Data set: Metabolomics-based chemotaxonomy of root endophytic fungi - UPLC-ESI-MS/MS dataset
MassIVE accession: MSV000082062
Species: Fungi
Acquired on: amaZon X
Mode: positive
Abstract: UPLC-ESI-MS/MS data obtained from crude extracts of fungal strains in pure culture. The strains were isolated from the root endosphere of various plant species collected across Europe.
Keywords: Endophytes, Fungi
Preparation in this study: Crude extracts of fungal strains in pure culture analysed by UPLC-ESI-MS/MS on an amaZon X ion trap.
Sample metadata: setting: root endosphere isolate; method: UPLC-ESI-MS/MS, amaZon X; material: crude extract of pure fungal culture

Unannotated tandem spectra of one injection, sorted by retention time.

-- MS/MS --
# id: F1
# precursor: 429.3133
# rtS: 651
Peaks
134.990 112
161.053 503
175.102 91
179.927 42
183.959 349
184.959 86
191.834 95
197.866 54
240.084 69
247.147 506
259.084 127
260.803 77
280.992 113
282.897 177
284.980 267
285.930 67
302.990 83
304.960 76
310.116 151
311.289 199
325.177 60
327.020 50
332.058 71
339.072 336
341.209 150
348.173 999
349.146 69
350.022 67
364.147 109
368.865 84
369.126 51
381.090 208
406.334 165
409.109 477
410.006 562
411.022 359

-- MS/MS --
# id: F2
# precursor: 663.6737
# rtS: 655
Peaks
194.053 140
348.924 244
351.897 125
406.022 141
446.742 149
463.097 123
479.115 160
481.130 999
482.027 212
485.148 182
489.432 159
495.093 448
496.168 215
503.210 128
551.185 271
551.773 182
552.200 209
556.397 125
575.389 171
579.059 155
581.060 132
588.366 130
603.307 136
607.092 148
607.392 800
608.355 154
616.231 273
617.210 116
618.272 234
619.354 144
627.265 224
628.211 117
643.292 288
644.328 217
645.196 262
645.328 121

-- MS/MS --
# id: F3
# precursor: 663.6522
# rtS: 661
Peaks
313.993 204
321.772 154
335.034 136
344.928 230
346.982 188
359.022 143
401.179 218
417.022 146
429.148 122
467.003 131
480.911 358
481.173 179
482.119 130
489.084 214
495.150 270
537.089 131
546.866 123
549.734 255
551.223 931
552.195 135
580.555 170
581.130 999
582.222 362
587.022 131
596.606 166
602.265 222
607.321 639
617.166 137
627.429 218
630.428 157
643.744 130
644.183 276
644.449 172
645.338 498
646.286 549
647.116 132

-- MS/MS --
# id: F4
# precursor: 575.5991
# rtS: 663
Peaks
194.897 210
201.834 280
221.991 199
314.053 281
317.054 276
322.937 263
345.928 177
389.116 281
392.971 999
393.214 341
394.022 417
402.022 261
402.773 206
409.027 238
410.067 261
410.913 403
437.078 135
474.989 268
477.076 370
486.933 248
489.209 324
490.774 275
491.130 331
493.018 163
494.018 337
500.492 204
505.241 184
513.085 188
516.428 143
530.094 149
531.272 227
555.164 669
556.218 252
556.898 194
557.228 411
559.056 359

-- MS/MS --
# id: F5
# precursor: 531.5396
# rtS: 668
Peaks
238.900 105
257.959 141
265.866 126
272.772 86
297.897 146
308.866 71
348.891 86
349.077 128
350.897 108
367.061 98
370.154 89
371.053 103
386.964 84
407.959 159
411.085 999
411.223 373
412.220 175
432.991 80
446.807 142
447.938 149
449.153 224
450.049 237
451.035 838
451.782 120
452.097 83
453.053 108
469.209 91
486.042 99
487.138 114
511.054 164
512.058 98
512.256 145
512.910 112
513.223 155
515.194 140
515.959 112

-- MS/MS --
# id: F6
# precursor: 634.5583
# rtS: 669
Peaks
261.044 999
262.081 157
288.105 109
304.007 55
306.011 207
306.974 76
318.037 111
346.002 290
347.114 56
363.986 57
370.976 107
374.067 91
386.084 584
387.061 125
388.018 155
389.067 101
402.020 139
402.965 90
404.105 298
405.041 72
432.137 60
472.111 118
473.213 554
488.048 73
502.226 113
516.101 92
530.146 167
531.146 102
552.102 111
552.990 102
553.338 66
574.296 140
614.288 92
615.367 62
616.274 62
617.356 76

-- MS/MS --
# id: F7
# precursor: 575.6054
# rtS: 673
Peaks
194.946 14
221.119 13
238.994 27
264.912 28
282.972 12
408.871 11
409.044 13
410.988 14
455.151 999
456.180 237
457.160 42
471.155 47
472.190 14
487.102 16
495.209 259
496.204 62

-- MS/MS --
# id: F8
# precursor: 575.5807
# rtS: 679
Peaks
189.057 88
220.928 242
264.928 64
266.084 64
266.803 75
285.178 124
334.084 112
340.053 84
364.157 100
385.990 81
399.240 72
402.960 242
409.071 137
410.004 119
416.053 71
440.921 78
455.129 999
456.248 95
471.366 92
477.241 130
488.898 83
490.928 128
492.947 149
495.159 714
496.262 84
501.242 68
516.005 141
527.279 79
529.846 144
532.211 76
540.113 93
544.335 141
555.711 68
556.206 115
557.213 278
559.156 106

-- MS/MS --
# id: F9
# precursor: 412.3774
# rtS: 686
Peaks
140.069 244
147.162 14
173.053 12
246.069 23
254.928 12
287.069 22
330.092 999
331.134 301
350.102 10
352.100 368
353.128 100
365.837 11

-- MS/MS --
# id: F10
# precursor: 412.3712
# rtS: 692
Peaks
132.991 40
140.012 137
140.183 76
146.995 48
180.084 56
181.990 41
185.084 53
186.959 84
190.991 51
198.959 45
201.116 58
204.084 85
213.001 48
238.991 105
244.004 119
259.159 60
273.053 77
278.866 48
280.084 63
285.115 57
296.835 87
298.209 45
310.896 41
330.081 999
330.209 147
331.151 142
352.108 221
353.085 150
365.085 66
369.138 80
380.928 90
385.241 47
392.142 145
393.262 211
394.068 199
395.137 644

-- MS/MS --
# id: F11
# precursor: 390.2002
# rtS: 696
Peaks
120.928 86
128.025 160
129.897 114
132.895 23
140.084 34
145.903 56
146.081 50
146.964 77
149.020 23
154.083 20
156.928 59
173.084 40
185.084 51
188.835 38
216.961 94
218.958 86
239.802 25
245.064 144
259.991 58
278.022 59
301.070 83
307.273 85
319.084 37
329.042 170
330.101 999
330.835 49
331.160 276
344.866 85
348.116 205
348.348 22
371.334 17
373.085 86

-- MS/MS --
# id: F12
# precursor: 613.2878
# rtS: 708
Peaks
219.954 25
221.053 19
235.036 39
236.101 46
237.146 25
243.865 15
278.713 17
306.923 68
338.055 20
397.010 64
410.948 73
426.397 14
463.000 83
464.025 29
464.496 15
500.210 16
509.521 13
512.168 29
513.206 35
530.079 26
531.112 999
532.136 828
533.064 174
542.897 22
548.612 19
550.897 21
551.678 39
553.303 12
568.449 15
569.556 16
583.865 21
596.116 24
596.898 29
597.075 77
597.233 12
610.273 18

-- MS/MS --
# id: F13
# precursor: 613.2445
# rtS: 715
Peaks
176.980 72
221.008 71
227.147 64
284.812 98
284.985 143
328.179 75
328.989 105
331.053 71
371.014 237
383.985 168
396.926 91
397.944 79
410.890 113
414.997 106
424.961 71
435.155 119
465.248 70
500.303 101
524.241 81
531.066 829
532.033 999
533.112 183
551.117 130
552.266 75
567.365 212
568.195 167
570.152 133
571.938 80
575.118 92
577.183 112
593.224 131
593.545 84
594.176 74
595.234 176
595.398 67
602.450 80

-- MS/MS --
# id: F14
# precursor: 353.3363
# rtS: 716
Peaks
209.048 130
226.990 999
247.208 305
333.135 42

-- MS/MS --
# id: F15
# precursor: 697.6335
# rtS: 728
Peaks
214.991 135
263.010 126
354.800 270
412.835 102
418.928 908
419.929 240
442.984 130
463.243 134
473.959 103
508.209 136
561.217 148
563.242 999
564.218 387
565.190 112
596.088 91
597.344 133
599.470 96
600.340 102
613.060 226
614.068 116
614.990 194
615.697 89
615.998 113
629.866 114
637.603 85
641.311 86
649.078 110
652.027 165
652.492 113
653.340 158
661.052 157
676.883 117
677.255 87
678.409 234
681.316 112
695.279 142

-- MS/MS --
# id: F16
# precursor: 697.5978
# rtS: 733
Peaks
250.844 62
268.748 70
338.950 84
354.844 999
355.872 406
356.860 372
365.871 80
375.798 59
384.273 107
398.903 73
418.985 189
430.100 101
461.055 67
561.212 102
562.095 89
563.122 148
570.465 141
583.162 77
597.423 113
599.349 109
614.121 98
614.802 82
615.100 143
616.015 71
617.088 60
649.202 56
660.398 115
660.744 85
661.149 190
677.244 162
678.538 134
678.988 163
679.276 75
679.595 186
680.307 79
695.307 203

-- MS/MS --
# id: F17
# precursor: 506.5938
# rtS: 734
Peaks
156.040 23
198.095 14
212.944 17
221.834 22
226.820 37
239.009 49
256.058 26
266.170 58
267.165 63
268.161 999
269.137 203
280.996 11
311.695 13
338.991 20
339.902 23
340.958 37
342.002 181
342.932 59
352.184 14
370.928 14
380.039 76
381.012 35
383.115 13
408.295 26
421.070 19
422.131 137
423.007 118
423.994 225
425.044 79
436.356 14
446.053 15
450.242 16
462.991 15
464.303 15
475.174 15
489.198 19

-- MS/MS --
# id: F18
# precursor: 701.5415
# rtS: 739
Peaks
305.061 298
359.084 188
369.147 258
431.968 201
451.206 526
456.053 190
463.210 221
503.147 332
513.267 337
514.295 482
530.147 194
561.168 352
567.304 202
597.241 246
601.261 269
601.445 215
611.428 244
617.081 999
617.862 282
618.574 353
619.232 280
620.002 406
620.741 227
631.404 596
632.383 241
633.366 311
636.210 274
640.647 268
654.071 209
654.386 288
655.867 239
664.446 326
681.112 548
684.351 237
684.526 216
699.612 263

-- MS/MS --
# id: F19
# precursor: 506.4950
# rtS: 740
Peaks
166.820 11
185.990 14
226.925 22
240.959 13
253.022 23
256.167 25
266.201 78
268.174 999
269.222 200
270.201 13
313.084 11
338.230 13
338.928 13
340.036 45
341.033 50
341.979 106
342.983 33
361.022 11
366.022 17
374.115 10
380.081 29
380.229 20
408.177 16
408.350 12
421.307 17
421.954 128
422.364 13
423.056 88
423.921 125
424.464 11
425.014 31
436.210 23
486.209 12
488.337 19
489.118 12

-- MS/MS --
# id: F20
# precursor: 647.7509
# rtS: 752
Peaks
358.924 205
392.952 226
441.134 274
467.116 240
475.109 288
478.272 415
479.218 214
483.084 301
487.116 215
489.181 633
499.214 207
503.267 235
515.267 232
517.130 806
531.135 216
545.063 342
546.317 219
562.805 479
563.177 999
563.976 727
564.180 458
564.915 497
565.214 378
565.926 485
566.477 251
569.258 730
579.096 478
583.354 207
590.241 234
601.052 527
627.289 242
628.293 708
628.925 418
629.368 768
630.334 717
645.302 211

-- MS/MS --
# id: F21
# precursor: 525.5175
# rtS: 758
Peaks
165.084 26
184.940 89
208.960 20
210.022 28
242.104 24
244.184 28
255.128 69
270.156 62
283.119 157
284.139 26
285.130 27
288.042 22
297.155 19
327.018 41
341.135 89
342.205 16
363.115 28
378.868 22
379.071 16
381.117 132
382.016 29
382.961 42
423.085 27
449.062 17
451.186 41
454.902 35
455.208 42
457.209 17
476.999 38
490.273 28
498.241 16
505.122 21
505.407 24
507.186 999
508.198 336
509.180 30

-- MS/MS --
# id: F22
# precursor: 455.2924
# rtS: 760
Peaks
172.076 48
184.139 80
215.803 69
233.021 30
267.897 52
269.241 55
309.054 37
311.015 27
311.212 36
312.192 377
313.181 999
314.237 125
366.021 23
370.897 50
372.178 37
374.084 42
385.016 72
387.016 53
387.176 28
388.086 47
390.681 40
397.053 29
412.932 49
414.994 32
419.106 49
419.941 59
425.303 79
430.428 47
435.041 27
437.116 34
438.085 32
438.310 34
440.678 40
443.990 45
451.242 40
453.210 25

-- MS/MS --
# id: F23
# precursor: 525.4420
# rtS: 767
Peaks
181.866 24
207.178 32
211.011 32
243.022 12
257.116 27
270.223 52
270.960 13
283.080 87
305.115 22
317.929 13
327.066 66
354.241 16
365.088 206
366.090 84
381.064 37
395.835 16
403.154 178
404.056 38
404.780 12
418.929 17
424.961 19
441.962 23
442.866 29
455.117 13
463.138 999
464.139 312
464.974 12
465.176 48
466.146 12
479.228 20
480.013 18
493.147 12
505.179 21
507.193 135
508.142 21
509.249 25

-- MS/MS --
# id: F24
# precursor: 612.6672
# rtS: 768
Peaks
189.033 272
220.993 336
257.083 999
265.966 195
276.990 150
281.085 187
287.125 182
297.009 240
301.018 412
304.241 177
310.059 150
369.116 168
382.009 280
404.960 256
425.125 168
427.123 615
439.116 261
463.988 198
464.960 160
491.242 206
495.058 497
528.953 427
531.078 366
539.262 148
543.022 186
544.040 246
545.208 957
565.268 189
567.960 233
592.194 217
592.452 363
593.242 194
594.311 382
595.304 544
596.386 158
610.359 327

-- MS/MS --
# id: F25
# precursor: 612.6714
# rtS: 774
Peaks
182.959 294
199.952 454
200.879 596
242.209 280
253.022 548
255.141 499
283.147 307
301.928 259
311.330 801
315.085 264
320.303 237
323.116 260
336.084 258
371.083 686
377.159 939
378.210 361
393.148 240
409.044 398
415.138 237
433.056 999
434.126 272
456.960 260
464.042 383
469.040 356
493.140 382
496.990 329
504.960 345
512.365 255
537.147 296
539.084 285
545.204 611
551.430 278
564.293 547
565.252 339
569.214 330
594.248 313

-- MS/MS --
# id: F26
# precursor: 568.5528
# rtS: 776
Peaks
188.925 999
202.928 207
234.839 199
245.871 352
257.044 622
290.991 212
292.960 246
300.991 601
301.712 307
309.243 241
325.021 225
327.055 923
382.654 240
382.838 279
383.097 832
387.071 308
388.116 439
400.022 416
413.053 190
421.209 187
427.367 364
451.260 220
467.108 259
474.982 754
485.018 191
487.085 298
494.912 330
498.253 224
520.276 310
520.912 255
522.201 213
530.241 237
541.209 379
548.315 545
550.595 538
550.980 301

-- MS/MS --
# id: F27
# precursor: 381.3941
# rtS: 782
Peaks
183.022 393
184.987 47
195.958 156
207.959 318
224.147 353
251.989 100
254.835 429
257.179 374
293.053 404
296.928 464
308.052 130
354.023 172
360.039 999
362.147 452
363.022 484
369.365 373
376.303 220

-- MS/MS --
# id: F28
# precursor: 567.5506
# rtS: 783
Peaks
208.878 12
240.841 30
254.005 34
267.076 36
341.152 761
342.177 194
343.193 33
359.147 74
360.116 25
386.141 35
387.096 999
388.066 458
389.066 20
415.024 68
415.929 16
416.984 31
417.951 16
421.158 12
433.027 28
434.990 26
489.117 46
507.185 92
508.154 24
509.094 30
509.312 19

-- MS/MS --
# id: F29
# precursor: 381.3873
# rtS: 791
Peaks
173.020 589
334.110 261
347.239 726
363.085 999

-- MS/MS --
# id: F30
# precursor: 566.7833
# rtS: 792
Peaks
235.742 44
257.053 49
283.248 86
308.925 61
310.240 51
325.106 53
326.953 104
336.005 95
337.053 64
341.190 694
342.181 56
359.081 79
377.153 108
380.009 43
385.108 55
387.055 999
388.074 206
389.178 48
394.921 70
396.866 61
398.956 45
414.930 160
421.161 117
423.082 67
435.109 48
449.016 117
453.064 53
468.914 48
490.172 45
503.203 64
507.211 63
509.178 66
520.684 106
522.317 51
548.364 65
564.472 44

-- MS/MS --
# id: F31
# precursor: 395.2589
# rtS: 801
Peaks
147.101 34
170.988 33
174.992 37
185.056 49
197.054 44
199.003 74
201.061 36
211.066 43
215.104 62
231.070 44
237.945 35
241.024 95
251.005 391
253.104 102
255.081 42
265.037 44
267.107 64
269.042 364
270.086 90
271.034 139
279.085 56
280.007 38
283.054 72
293.053 487
294.020 151
294.997 42
297.037 152
307.125 178
309.117 34
311.060 999
312.005 149
325.076 223
335.114 113
337.130 48
377.092 789
378.142 240

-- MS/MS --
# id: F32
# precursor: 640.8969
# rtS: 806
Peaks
214.936 64
255.101 35
283.113 999
284.106 80
297.928 31
302.022 32
310.274 36
311.139 110
358.050 40
364.335 34
371.022 63
390.933 47
403.960 79
409.084 60
437.013 87
463.198 61
467.209 39
470.975 54
482.303 60
513.101 59
557.021 113
557.246 53
558.036 39
559.083 44
571.274 32
579.270 68
580.180 40
581.930 34
592.908 50
594.961 45
595.214 54
603.321 37
604.523 39
621.289 68
622.412 49
623.426 56

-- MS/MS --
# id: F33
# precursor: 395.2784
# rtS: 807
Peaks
122.989 59
125.122 591
129.013 194
161.022 213
175.084 180
189.983 127
194.803 230
209.084 138
212.928 137
222.927 93
228.959 170
241.132 146
243.021 109
249.928 201
250.990 168
251.928 95
255.115 66
255.990 155
267.022 358
268.060 138
269.043 368
269.908 314
293.108 483
294.103 381
307.147 176
308.897 219
310.743 301
311.077 999
320.964 248
321.144 179
325.130 487
341.084 74
375.051 65
377.047 796
377.336 432
378.126 546

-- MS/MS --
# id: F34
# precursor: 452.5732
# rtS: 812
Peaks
172.052 27
184.107 21
184.991 12
186.147 12
212.115 13
244.233 17
260.991 15
293.022 14
299.147 14
310.201 138
311.272 16
312.276 999
313.327 136
314.263 39
368.817 34
371.896 12
384.929 12
392.179 11
410.241 15
428.169 17
433.832 21
434.305 14
435.064 36

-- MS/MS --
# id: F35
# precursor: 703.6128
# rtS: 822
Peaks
225.053 421
277.065 999
293.084 432
345.991 757
347.053 600
387.289 987
418.971 788
425.019 527
446.022 866
450.209 436
452.906 494
494.241 628
496.178 500
522.117 473
527.241 459
529.271 689
530.086 595
531.062 482
544.209 840
551.366 426
560.102 496
567.274 464
612.303 578
619.299 401
620.396 421
621.276 694
633.397 403
634.986 470
641.427 805
644.648 802
645.440 609
655.522 395
658.277 566
668.397 658
685.304 617
686.482 581

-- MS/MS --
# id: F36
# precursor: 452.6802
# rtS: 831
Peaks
170.053 16
172.102 72
182.115 13
184.103 87
226.942 17
227.834 14
243.178 12
272.178 19
282.209 12
292.053 13
296.334 12
310.164 175
311.113 27
312.229 999
312.800 17
313.136 112
313.309 60
350.835 17
384.999 29
385.960 22
389.147 19
406.897 12
425.491 28
448.990 30

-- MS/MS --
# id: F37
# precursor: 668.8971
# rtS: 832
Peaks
268.834 340
271.010 348
283.080 334
311.004 519
311.237 999
312.137 672
332.108 336
357.174 974
372.960 476
374.209 321
378.147 415
386.085 971
412.116 437
414.209 451
418.833 826
463.028 432
482.897 451
504.148 455
543.151 327
549.053 344
550.616 460
557.115 508
565.272 373
583.772 416
584.236 376
586.953 992
593.218 708
597.273 432
613.117 641
621.378 857
643.959 477
648.803 586
649.260 959
650.412 687
653.464 640
667.321 359

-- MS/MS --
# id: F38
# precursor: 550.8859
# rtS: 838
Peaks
177.037 41
184.959 17
209.991 17
257.991 18
283.010 30
285.190 33
286.959 30
296.187 76
297.179 34
298.226 999
299.240 257
317.115 18
327.053 30
329.144 30
333.991 39
339.057 123
358.711 25
361.053 24
378.123 17
385.211 40
393.928 14
417.211 23
419.022 25
425.015 22
445.772 22
466.914 44
468.866 34
478.772 16
479.256 21
480.804 19
485.259 39
491.303 58
492.178 28
503.804 39
505.210 31
530.334 24

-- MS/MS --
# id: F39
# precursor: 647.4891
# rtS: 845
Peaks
222.865 32
242.835 55
262.964 133
263.172 36
263.959 31
279.134 49
324.147 33
380.995 65
382.053 34
390.978 38
419.004 999
419.992 67
441.023 51
458.867 36
463.116 497
464.148 84
467.259 42
476.835 33
489.197 32
491.191 46
506.272 49
513.172 885
514.216 337
519.086 231
520.174 37
559.258 55
560.112 74
563.176 61
577.428 33
580.272 48
588.313 55
589.447 35
629.166 70
631.117 40
644.439 39
645.390 435

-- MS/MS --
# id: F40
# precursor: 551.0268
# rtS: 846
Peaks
190.213 92
225.022 62
226.209 50
229.836 42
235.209 49
253.084 89
296.221 75
298.233 999
302.866 53
341.147 52
343.334 47
348.116 70
350.835 52
355.085 48
365.056 80
383.224 93
386.897 65
394.939 108
413.055 60
420.282 44
424.958 108
425.959 94
461.069 150
462.128 107
467.067 48
468.009 54
468.215 44
469.145 102
477.228 79
478.304 113
481.084 44
481.554 90
494.410 53
496.836 44
505.121 80
512.928 57
